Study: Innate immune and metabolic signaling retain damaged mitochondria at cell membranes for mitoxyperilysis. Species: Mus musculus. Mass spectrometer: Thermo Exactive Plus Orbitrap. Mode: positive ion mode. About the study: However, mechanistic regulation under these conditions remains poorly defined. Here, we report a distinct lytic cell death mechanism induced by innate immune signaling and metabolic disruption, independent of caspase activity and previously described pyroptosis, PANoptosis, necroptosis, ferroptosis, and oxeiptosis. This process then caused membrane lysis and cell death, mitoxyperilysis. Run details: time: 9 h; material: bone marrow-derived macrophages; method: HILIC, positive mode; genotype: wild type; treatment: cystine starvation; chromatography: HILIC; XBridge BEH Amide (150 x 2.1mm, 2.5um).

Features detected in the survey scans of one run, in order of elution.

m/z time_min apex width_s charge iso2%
302.0731 17.72 6.6e6 11 1 -
608.1034 17.72 5.4e6 11 1 -
198.9741 17.72 3.7e6 11 - -
690.1046 17.72 3.5e6 11 1 -
296.0651 17.72 3.5e6 11 - -
280.0913 17.76 1.8e8 11 1 1
444.0973 17.76 1.1e7 11 1 -
258.1095 17.76 5.8e6 11 - -
191.0401 17.80 8.5e6 13 1 -
355.0455 17.84 4.0e6 16 1 -
164.9299 17.87 3.3e7 25 - -
350.9172 17.87 1.1e7 22 1 2
246.9326 17.87 1.0e7 20 1 -
268.9146 17.87 1.0e7 22 1 -
142.9480 17.87 8.2e6 20 - -
596.9686 17.87 7.4e6 31 1 -
328.9352 17.87 7.2e6 22 1 -
186.9118 17.87 6.8e6 27 - -
678.9279 17.87 6.4e6 25 1 4
678.9702 17.87 6.0e6 31 1 -
596.9266 17.87 5.9e6 25 1 -
492.9416 17.87 5.3e6 22 1 -
760.9305 17.87 5.0e6 27 1 5
514.9659 17.87 4.7e6 43 1 -
514.9240 17.87 4.2e6 22 1 -
432.9204 17.87 3.8e6 25 1 -
842.9332 17.87 3.7e6 25 1 -
574.9443 17.87 3.6e6 22 1 -
760.9734 17.87 3.4e6 31 - -
555.9661 17.91 7.5e6 34 1 -
637.9686 17.91 5.9e6 31 1 -
719.9712 17.91 4.2e6 31 1 -
642.0303 17.95 3.8e6 18 1 -
150.0137 17.99 1.9e7 16 1 -
314.0191 17.99 1.8e7 18 1 -
560.0278 17.99 7.1e6 16 1 -
478.0254 17.99 6.0e6 14 1 -
396.0220 17.99 4.3e6 14 1 -
260.0265 18.06 5.0e6 9 - -
424.0323 18.06 4.0e6 9 - -
238.0447 18.06 3.7e6 9 - -
177.0246 18.14 3.6e6 16 - -
164.9204 18.32 2.2e7 11 - -
246.9231 18.32 8.1e6 11 - -
328.9258 18.32 7.9e6 9 - -
410.9289 18.32 5.8e6 11 - -
585.9724 18.32 5.4e6 11 1 -
492.9323 18.32 4.8e6 11 - -
626.9730 18.32 4.7e6 11 - -
574.9347 18.32 3.9e6 11 - -
667.9749 18.32 3.7e6 11 1 -
656.9368 18.32 3.6e6 9 - -
203.0525 18.40 4.1e6 9 - -
352.0039 18.63 1.2e7 185 - -
244.9535 18.82 1.4e7 66 1 26
490.9626 18.82 5.7e6 52 1 31
572.9652 18.82 4.8e6 50 1 29
408.9592 18.82 4.8e6 55 1 35
654.9679 18.82 3.9e6 43 1 29
351.0006 18.89 1.3e8 185 - -
268.9977 18.93 5.9e8 190 1 1
524.9626 18.93 3.6e6 57 1 9
360.9560 19.04 6.3e6 106 - -
186.9952 19.08 1.9e8 197 1 1
104.9922 19.16 2.1e8 204 1 1
568.1835 19.27 6.2e6 21 1 5
142.9480 19.39 4.5e6 67 - -
371.9773 19.39 4.1e6 27 1 -
207.9720 19.50 1.6e7 35 1 1
289.9745 19.50 6.0e6 32 1 -
185.9902 19.54 1.1e7 42 - -
164.0082 19.54 6.4e6 53 1 -
635.1394 19.62 7.0e6 12 1 7
307.0824 19.62 5.6e6 12 2 -
657.1216 19.62 4.5e6 9 1 -
262.1505 19.62 4.4e6 14 1 -
613.1573 19.65 8.0e6 12 1 9
278.9531 19.77 8.6e6 90 1 -
771.2610 19.85 4.9e6 16 1 8
234.1444 19.89 6.0e6 14 1 -
310.0394 20.00 4.7e6 19 1 -
206.0550 20.08 1.9e7 54 - -
228.0368 20.08 8.8e6 21 1 1
275.1707 20.08 5.9e6 12 1 -
770.2769 20.28 7.2e6 9 1 8
155.9741 20.32 1.9e7 93 1 7
262.1503 20.32 1.6e7 14 1 1
197.0006 20.32 7.3e6 72 1 18
232.1399 20.32 5.1e6 14 1 -
173.9847 20.32 4.2e6 74 1 -
460.2506 20.32 3.9e6 12 1 -
218.1495 20.36 1.4e7 12 1 -
131.1178 20.36 1.1e7 14 1 -
142.0263 20.36 3.4e6 123 1 -
185.0765 20.44 3.8e6 50 1 -
730.2352 20.52 4.2e6 14 1 9
184.0732 20.56 6.5e7 50 - -
246.1555 20.56 3.4e7 17 1 -
289.1611 20.60 5.4e6 14 1 -
275.1707 20.72 7.3e6 14 1 -
234.1444 20.72 5.7e6 17 1 -
204.1340 20.75 6.3e6 14 1 -
218.1495 20.83 4.2e7 17 1 -
240.1313 20.83 4.5e6 19 1 -
261.1551 20.99 6.2e6 12 1 -
156.0767 21.40 6.0e6 92 1 -
232.1399 21.52 7.8e6 22 1 -
204.1340 21.64 3.1e7 14 1 1
203.2228 21.80 5.2e6 17 1 -
203.1500 21.96 6.9e6 41 1 -
399.1434 22.00 6.4e6 55 1 4
260.1962 22.04 7.8e6 12 1 -
246.1806 22.12 6.1e6 12 1 -
161.1283 22.33 1.2e7 14 1 -
144.1018 22.33 7.4e6 14 1 -
189.1595 22.37 6.7e6 21 1 -
157.1698 22.37 4.7e6 36 1 -
84.0807 22.41 3.8e6 19 1 -
147.1126 22.44 4.5e7 19 1 -
130.0862 22.44 3.3e7 19 1 -
169.0945 22.44 4.8e6 21 1 -
175.1187 22.48 2.2e8 24 1 -
197.1006 22.48 3.6e6 24 1 -
325.1595 22.76 2.8e7 14 1 1
347.1413 22.76 3.7e6 14 1 -
155.9741 22.80 6.1e6 83 1 -
487.2125 22.88 4.2e6 12 1 -
343.1437 25.97 1.2e7 65 1 -
89.0596 26.25 1.7e7 1050 - -
142.0349 28.22 1.6e7 150 1 15
124.0243 28.22 1.1e7 147 1 17
160.0455 28.22 5.7e6 150 1 13
184.0454 28.22 4.4e6 140 1 15
158.0124 30.48 5.5e6 486 1 -
155.9742 30.84 5.2e6 14 1 -
98.9753 31.16 5.4e6 298 - -
140.0018 31.16 3.8e6 298 - -
155.9742 32.50 1.3e7 10 1 -
173.9847 32.50 5.4e6 10 1 -
74.0964 34.44 9.2e6 153 - -
157.9746 34.44 3.7e6 61 1 41
155.9741 35.21 1.1e7 31 1 -
173.9847 35.21 4.6e6 29 1 -
155.9741 35.61 1.1e7 15 - -
173.9847 35.61 4.5e6 15 - -
155.9742 36.06 1.0e7 7 - -
173.9847 36.06 4.3e6 7 - -
60.0446 36.30 3.0e7 507 - -
89.0596 36.71 1.2e7 473 - -
271.2625 38.13 4.6e6 642 1 2
155.9742 38.21 8.8e6 29 - -
173.9847 38.21 3.8e6 29 - -
155.9742 38.62 1.4e7 19 1 23
173.9847 38.62 6.4e6 19 1 -
314.3045 38.78 4.0e6 472 - -
155.9742 39.06 1.2e7 10 1 -
173.9847 39.06 5.1e6 10 1 -
60.0446 41.46 3.3e7 319 1 -
139.1229 43.37 3.8e6 44 1 -
74.0963 43.45 1.4e7 140 - -
